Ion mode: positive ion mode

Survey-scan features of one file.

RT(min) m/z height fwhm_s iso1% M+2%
4.46 480.192 2.9e2 3 - -
4.51 113.969 6.6e1 25 - -
4.52 683.096 4.8e2 3 32 -
4.56 433.088 6.2e2 3 - -
4.57 158.963 9.9e1 76 - -
4.63 339.057 2.4e2 3 - -
4.65 503.160 2.6e2 3 - -
4.65 311.119 8.6e1 3 - -
4.65 593.108 7.2e1 3 - -
4.66 757.142 3.8e2 3 39 -
4.68 787.146 8.9e1 3 31 -
4.68 147.046 1.8e2 3 - -
4.71 463.094 6.6e2 3 22 6
4.73 449.084 2.6e2 3 25 -
4.84 147.045 8.2e1 4 - -
4.85 801.163 5.7e3 3 36 13
4.85 741.146 5.6e3 3 40 12
4.86 331.066 6.7e2 4 - -
4.86 493.103 6.5e2 3 28 -
4.86 795.080 7.0e1 2 - -
4.87 771.142 1.0e4 2 - -
4.87 772.159 3.7e3 4 31 -
4.87 825.066 1.2e2 3 39 -
4.87 824.063 8.7e1 3 - -
4.88 793.131 8.0e1 5 - -
4.90 655.143 3.0e2 2 38 -
4.90 347.062 8.3e1 2 - -
4.97 182.190 6.6e1 2 - -
5.02 158.962 1.1e2 28 10 -
5.03 639.147 1.0e3 3 29 -
5.04 130.970 6.6e1 13 - -
5.06 609.142 7.8e1 3 - -
5.08 509.104 6.6e1 4 - -
5.09 577.118 3.2e2 4 31 9
5.11 625.131 3.4e2 4 34 -
5.12 317.019 1.2e2 5 - -
5.12 741.149 7.2e2 3 44 -
5.13 742.149 2.6e2 4 - -
5.13 317.015 1.2e2 3 - -
5.15 801.163 1.0e2 3 - -
